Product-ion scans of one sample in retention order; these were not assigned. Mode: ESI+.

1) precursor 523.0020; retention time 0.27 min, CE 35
<pre>
"89.060","100";
"109.090","29";
"112.935","35";
"119.976","33";
"120.009","30";
"232.250","35";
"266.867","36";
"288.035","33";
"296.351","33";
"370.664","38";
"386.172","36";
"411.290","33"
</pre>

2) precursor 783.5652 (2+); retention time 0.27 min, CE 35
<pre>
"132.902","6";
"133.263","5";
"139.999","6";
"141.982","5";
"144.925","6";
"153.111","5";
"173.462","100";
"204.168","6";
"249.290","8";
"257.751","7";
"460.382","7";
"972.106","8";
"1055.986","8";
"1522.059","13"
</pre>

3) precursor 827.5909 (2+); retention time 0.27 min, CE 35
<pre>
"139.258","6";
"151.397","7";
"162.055","7";
"162.979","6";
"173.191","7";
"173.458","100";
"173.467","27";
"218.666","8";
"273.866","8";
"295.038","8";
"345.798","8";
"358.481","9";
"498.364","9";
"510.761","9";
"539.556","9";
"560.583","10";
"587.313","9";
"724.756","10";
"729.699","9";
"1018.455","9";
"1063.830","14";
"1483.476","11";
"1563.020","9"
</pre>

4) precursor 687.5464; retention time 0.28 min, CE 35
<pre>
"89.060","100";
"135.891","53";
"171.037","47";
"182.928","47";
"190.958","52";
"194.197","52";
"242.196","51";
"269.005","52";
"319.971","60";
"322.139","57";
"687.544","53"
</pre>

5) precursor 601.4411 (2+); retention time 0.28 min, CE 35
<pre>
"116.154","5";
"116.395","5";
"116.848","5";
"117.254","6";
"120.738","7";
"128.089","7";
"132.729","6";
"133.086","31";
"134.518","7";
"135.188","7";
"170.589","7";
"172.621","7";
"173.460","100";
"177.112","13";
"207.405","7";
"268.599","9";
"271.961","8";
"306.848","9";
"308.383","8";
"435.599","9";
"667.868","9";
"824.423","10";
"890.698","9";
"903.374","12";
"930.194","10"
</pre>

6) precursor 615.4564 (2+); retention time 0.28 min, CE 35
<pre>
"124.475","10";
"125.749","11";
"127.713","8";
"128.313","9";
"128.771","9";
"133.086","26";
"144.725","10";
"147.307","10";
"147.325","10";
"147.335","13";
"147.344","13";
"147.354","36";
"147.364","31";
"147.373","19";
"147.384","10";
"149.819","10";
"166.764","10";
"173.459","100";
"327.978","13";
"422.919","13";
"435.986","14";
"437.720","12"
</pre>

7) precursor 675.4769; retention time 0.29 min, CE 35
<pre>
"89.060","60";
"89.089","49";
"113.079","44";
"133.086","100";
"199.951","45";
"205.997","41";
"585.549","41"
</pre>

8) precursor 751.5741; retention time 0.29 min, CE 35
<pre>
"104.052","46";
"116.143","51";
"121.163","62";
"128.166","57";
"156.921","64";
"172.046","71";
"173.867","65";
"195.021","80";
"481.195","96";
"507.232","98";
"513.379","98";
"538.969","100";
"584.002","84";
"746.388","88"
</pre>

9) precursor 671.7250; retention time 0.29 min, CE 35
<pre>
"89.060","73";
"120.021","37";
"133.086","100";
"155.903","34";
"213.864","34";
"232.759","37";
"259.872","37";
"269.024","40";
"275.894","40";
"345.151","41";
"379.038","49";
"379.799","39";
"443.199","36";
"450.447","44";
"564.763","41";
"635.855","40"
</pre>

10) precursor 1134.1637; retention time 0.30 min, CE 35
<pre>
"108.098","59";
"109.041","56";
"135.065","65";
"139.089","65";
"145.158","84";
"182.958","78";
"457.690","87";
"565.568","94";
"928.385","96";
"1067.029","100"
</pre>

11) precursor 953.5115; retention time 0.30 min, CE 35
<pre>
"101.851","43";
"148.826","58";
"166.869","62";
"168.193","68";
"194.813","73";
"218.068","72";
"231.877","77";
"240.855","79";
"277.317","86";
"391.308","94";
"411.077","75";
"628.149","96";
"889.358","100"
</pre>

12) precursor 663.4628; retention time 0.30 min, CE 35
<pre>
"82.917","5";
"134.078","4";
"135.137","4";
"138.824","4";
"139.928","4";
"185.208","4";
"327.079","17";
"355.660","5";
"383.142","16";
"439.205","17";
"495.268","35";
"537.912","4";
"551.329","24";
"607.392","17";
"636.657","5";
"663.465","100"
</pre>

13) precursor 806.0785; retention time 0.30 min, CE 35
<pre>
"88.894","25";
"89.060","100";
"129.919","43";
"133.086","96";
"134.173","45";
"160.948","44";
"203.802","53";
"209.909","51";
"230.248","71";
"406.500","58";
"503.438","69";
"562.742","63";
"571.364","65"
</pre>

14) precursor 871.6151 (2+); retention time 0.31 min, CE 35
<pre>
"147.638","11";
"173.456","100";
"173.466","67";
"192.233","13";
"196.189","11";
"207.155","12";
"217.100","15";
"237.787","14";
"240.673","12";
"260.713","15";
"273.331","14";
"348.512","16";
"458.048","15";
"494.823","13";
"782.300","17";
"789.089","15";
"1546.114","17"
</pre>

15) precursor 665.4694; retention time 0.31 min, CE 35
<pre>
"89.060","100";
"119.875","33";
"120.033","35";
"133.086","61";
"168.026","37";
"177.112","65";
"235.133","38";
"324.321","38";
"386.249","36";
"460.436","42";
"510.743","36";
"531.274","43"
</pre>

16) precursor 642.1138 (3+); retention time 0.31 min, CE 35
<pre>
"173.455","93";
"173.465","100";
"177.113","22";
"241.217","23";
"306.470","17";
"415.256","20";
"415.793","18";
"417.416","20";
"429.236","21";
"549.888","19";
"597.459","24";
"616.637","18";
"678.443","18";
"691.358","21";
"804.824","17";
"1455.156","20"
</pre>

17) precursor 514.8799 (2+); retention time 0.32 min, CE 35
<pre>
"102.264","9";
"103.175","8";
"103.845","7";
"109.692","8";
"118.383","9";
"121.495","9";
"122.011","9";
"122.194","11";
"123.473","11";
"131.915","12";
"133.086","16";
"147.336","17";
"147.346","10";
"147.355","49";
"147.365","28";
"147.376","13";
"152.671","11";
"164.921","14";
"173.463","100";
"193.259","13";
"221.989","13";
"235.380","15";
"276.999","13";
"294.881","14";
"328.760","13";
"359.004","16";
"393.667","18";
"482.724","14"
</pre>

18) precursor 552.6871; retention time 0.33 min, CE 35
<pre>
"79.098","32";
"89.060","100";
"133.086","53";
"145.155","26";
"155.159","25";
"286.990","30";
"309.271","29";
"327.054","26";
"446.918","27";
"475.006","27";
"482.172","29"
</pre>

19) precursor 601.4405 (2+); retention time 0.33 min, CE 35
<pre>
"110.665","5";
"111.563","5";
"120.012","6";
"133.086","35";
"134.520","6";
"147.223","6";
"148.687","7";
"149.419","7";
"173.458","100";
"173.467","21";
"177.112","9";
"179.851","8";
"209.223","7";
"215.725","8";
"327.200","8";
"412.567","8";
"926.098","9";
"1061.510","9"
</pre>

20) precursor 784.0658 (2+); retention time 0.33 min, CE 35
<pre>
"133.086","12";
"134.977","8";
"173.457","100";
"173.466","48";
"187.496","13";
"209.239","10";
"222.284","11";
"223.076","11";
"232.005","10";
"259.107","12";
"272.868","11";
"280.562","10";
"368.616","11";
"442.104","12";
"504.937","12";
"592.737","13"
</pre>

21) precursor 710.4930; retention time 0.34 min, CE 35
<pre>
"87.045","40";
"89.060","100";
"133.087","55";
"147.187","33";
"152.946","36";
"225.094","38";
"406.384","36";
"443.835","33"
</pre>

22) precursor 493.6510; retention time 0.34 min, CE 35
<pre>
"133.086","100";
"159.119","60";
"241.747","60";
"262.322","57";
"310.965","75";
"356.348","58"
</pre>

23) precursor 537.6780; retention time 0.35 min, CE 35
<pre>
"75.026","84";
"80.961","74";
"89.060","100";
"91.951","80";
"92.012","73";
"93.045","76";
"154.912","78";
"159.107","97";
"169.957","81";
"173.834","70";
"324.967","91";
"377.655","75";
"408.481","80";
"509.740","79"
</pre>

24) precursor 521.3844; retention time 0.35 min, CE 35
<pre>
"71.963","38";
"89.060","100";
"98.131","44";
"133.086","86";
"172.979","49";
"207.975","44";
"516.891","50"
</pre>

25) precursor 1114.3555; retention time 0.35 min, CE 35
<pre>
"125.048","48";
"146.158","49";
"223.174","67";
"279.175","62";
"287.314","71";
"314.370","67";
"326.864","66";
"359.068","63";
"685.140","76";
"984.071","80";
"995.482","89";
"1061.990","74";
"1074.073","100";
"1086.514","76"
</pre>

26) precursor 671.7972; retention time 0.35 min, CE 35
<pre>
"89.060","100";
"128.872","29";
"133.086","76";
"194.769","34";
"196.801","29";
"231.120","35";
"510.095","34"
</pre>

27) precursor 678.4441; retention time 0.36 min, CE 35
<pre>
"118.074","96";
"137.107","100";
"249.146","89";
"303.332","95";
"515.849","100"
</pre>

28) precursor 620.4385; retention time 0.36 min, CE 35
<pre>
"80.925","14";
"89.060","31";
"94.113","14";
"133.086","42";
"187.087","16";
"219.908","16";
"233.190","40";
"277.217","32";
"309.677","14";
"482.963","15";
"491.285","20";
"603.412","22";
"616.277","16";
"620.442","100"
</pre>

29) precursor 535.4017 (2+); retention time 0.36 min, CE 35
<pre>
"116.145","6";
"119.010","8";
"121.727","9";
"126.186","8";
"127.911","9";
"133.086","71";
"134.090","9";
"135.469","8";
"150.438","11";
"160.865","10";
"173.455","28";
"173.464","100";
"177.112","31";
"180.392","9";
"186.212","11";
"187.543","10";
"199.125","11";
"206.633","10";
"221.138","27";
"238.193","11";
"332.136","11";
"522.340","12";
"809.041","14";
"811.884","12";
"884.721","14"
</pre>

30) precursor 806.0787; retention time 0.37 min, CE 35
<pre>
"89.060","100";
"89.063","30";
"111.091","33";
"133.086","94";
"191.061","49";
"597.992","51";
"692.116","53";
"706.676","52"
</pre>

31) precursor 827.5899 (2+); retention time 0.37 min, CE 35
<pre>
"153.394","11";
"155.133","11";
"161.495","14";
"170.973","15";
"173.456","100";
"173.466","72";
"224.616","13";
"287.767","13";
"331.475","13";
"586.260","17";
"719.726","16";
"815.706","18";
"891.360","15";
"1022.519","14";
"1081.530","16"
</pre>

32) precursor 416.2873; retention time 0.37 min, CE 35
<pre>
"66.098","59";
"89.060","100";
"110.130","58";
"120.937","57";
"164.921","62";
"168.011","66";
"191.220","60";
"379.854","69"
</pre>

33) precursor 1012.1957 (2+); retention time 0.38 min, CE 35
<pre>
"173.458","100";
"250.241","15";
"301.104","16";
"343.134","16";
"353.896","18";
"400.921","15";
"648.566","18"
</pre>

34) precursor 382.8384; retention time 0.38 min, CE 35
<pre>
"73.990","10";
"75.024","10";
"81.016","10";
"115.075","21";
"164.921","100";
"182.074","9";
"284.870","19"
</pre>

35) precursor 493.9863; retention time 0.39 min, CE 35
<pre>
"83.077","45";
"89.060","100";
"93.126","45";
"133.086","66";
"164.922","51";
"177.128","51";
"283.264","60"
</pre>

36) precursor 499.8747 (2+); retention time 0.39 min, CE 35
<pre>
"102.390","8";
"102.924","7";
"115.473","8";
"116.295","9";
"133.086","27";
"141.751","10";
"144.133","11";
"147.341","13";
"147.350","24";
"147.360","41";
"147.370","13";
"147.380","14";
"173.460","100";
"177.081","14";
"192.630","13";
"202.303","12";
"204.621","11";
"304.348","14";
"323.118","13";
"380.887","15";
"483.354","26";
"821.621","14"
</pre>

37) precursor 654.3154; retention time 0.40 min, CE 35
<pre>
"102.081","85";
"119.975","84";
"164.921","79";
"173.212","100";
"239.009","95";
"251.867","97";
"450.355","83";
"540.338","89"
</pre>

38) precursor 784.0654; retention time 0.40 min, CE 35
<pre>
"86.999","39";
"89.060","84";
"97.115","45";
"98.994","44";
"102.893","48";
"110.957","59";
"127.890","61";
"133.086","81";
"171.154","72";
"204.216","70";
"209.859","72";
"319.823","81";
"383.214","86";
"561.992","86";
"575.394","80";
"656.436","99";
"709.727","100"
</pre>

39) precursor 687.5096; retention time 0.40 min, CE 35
<pre>
"89.060","100";
"103.039","59";
"133.086","83";
"149.088","46";
"188.132","56";
"198.870","42";
"239.232","45";
"297.804","49";
"453.393","56"
</pre>

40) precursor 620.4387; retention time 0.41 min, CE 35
<pre>
"89.060","40";
"94.099","14";
"95.052","18";
"121.065","33";
"133.086","29";
"142.118","14";
"233.190","27";
"277.216","33";
"326.968","15";
"327.798","15";
"400.715","15";
"603.412","31";
"620.443","100"
</pre>

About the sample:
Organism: Homo sapiens
Acquired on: Obitrap ID-X Tribrid
This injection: clinical group: deceased body donor; method: reversed-phase C18, positive ESI, lipidomics; time: 2-10 days (fresh, pre-placement); material: tibial bone; decomposition stage: Fresh
Data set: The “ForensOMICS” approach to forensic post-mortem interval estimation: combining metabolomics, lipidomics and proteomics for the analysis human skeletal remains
